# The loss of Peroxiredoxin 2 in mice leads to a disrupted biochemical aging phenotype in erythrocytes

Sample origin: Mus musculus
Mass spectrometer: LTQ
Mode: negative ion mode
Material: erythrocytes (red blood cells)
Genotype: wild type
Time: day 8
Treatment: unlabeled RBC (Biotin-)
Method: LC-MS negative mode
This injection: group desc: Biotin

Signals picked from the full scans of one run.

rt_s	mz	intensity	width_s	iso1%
111	193.1	5.7e3	2	-
111	194.2	2.5e3	7	-
111	341.2	1.7e3	3	-
111	328.3	1.4e3	3	-
112	570.3	1.7e3	3	21
112	188.1	1.9e3	12	-
112	443.0	1.7e3	2	34
112	272.0	1.7e3	5	-
113	338.7	1.0e3	2	-
113	233.2	8.9e3	2	-
113	239.1	1.9e3	14	-
113	210.1	1.8e3	3	-
113	578.2	1.4e3	4	-
113	311.3	1.1e3	5	-
113	451.0	9.5e2	2	-
114	217.9	1.2e4	2	-
114	344.9	1.1e4	2	26
114	367.2	5.1e3	2	14
114	208.2	4.0e3	2	-
114	170.3	3.0e3	4	-
114	160.2	1.5e3	15	-
114	562.1	1.4e3	2	-
114	359.2	1.1e3	2	-
114	268.1	1.1e3	4	-
114	232.1	2.4e3	4	-
114	217.1	2.3e3	6	-
114	330.6	1.6e3	9	28
114	329.8	9.3e2	5	-
115	528.9	2.3e3	1	-
116	518.9	1.5e3	3	-
116	295.2	5.4e3	2	17
116	377.2	2.5e3	2	-
116	434.0	1.7e3	3	-
116	221.1	1.6e3	5	-
117	223.1	3.2e3	2	-
117	441.2	1.8e3	3	41
117	443.1	1.7e3	3	-
117	267.0	1.4e3	6	-
117	258.8	9.3e2	9	-
117	261.2	1.1e3	7	-
118	758.2	1.5e3	2	32
118	344.2	1.3e3	3	-
118	378.7	9.6e2	2	-
118	244.3	1.7e3	6	-
118	266.1	1.0e3	2	-
119	178.1	8.5e3	2	-
119	528.9	2.7e3	2	24
119	240.0	1.6e3	2	-
119	237.0	1.3e3	5	-
119	636.2	1.8e3	2	29
119	216.2	1.2e3	3	-
120	193.1	2.2e3	4	-
120	363.2	1.4e3	2	-
121	205.1	3.4e3	3	-
121	328.8	1.3e3	7	-
121	249.1	1.1e3	6	-
121	305.8	9.5e2	4	-
121	301.0	1.2e3	3	-
121	450.2	1.0e3	4	-
122	120.3	3.0e3	6	-
122	160.1	1.0e3	5	-
123	328.4	1.5e3	9	-
124	401.9	1.1e3	5	-
124	194.3	2.8e3	16	-
125	427.1	2.2e3	2	28
125	465.2	1.4e3	2	-
125	246.9	1.4e3	20	-
125	138.1	5.5e3	3	-
126	316.5	1.5e3	26	-
126	471.1	1.1e3	2	-
126	244.9	2.4e3	7	-
126	758.1	1.5e3	3	53
127	222.0	2.6e3	4	-
127	378.8	1.5e3	4	-
127	329.4	1.1e3	7	-
127	203.2	1.0e3	4	-
127	485.3	1.6e3	2	-
127	156.1	1.1e3	2	-
127	242.2	1.0e3	16	-
128	486.1	1.2e3	2	-
128	648.4	3.4e3	3	-
128	221.5	1.5e3	3	-
129	439.3	8.2e3	3	38
129	455.2	2.4e3	2	-
129	306.0	1.8e3	2	-
129	246.0	1.7e3	3	-
129	478.8	1.3e3	4	49
129	475.0	1.2e3	4	-
129	378.1	9.7e2	4	-
129	253.3	1.3e4	3	-
129	625.0	1.3e4	2	-
129	270.0	6.1e3	2	-
129	624.1	5.4e3	3	-
129	269.2	5.3e3	4	-
129	225.2	4.7e3	2	-
129	292.0	4.5e3	5	27
129	834.3	3.4e3	2	-
129	835.9	2.5e3	2	-
129	452.7	1.8e3	2	-
129	320.6	1.6e3	3	-
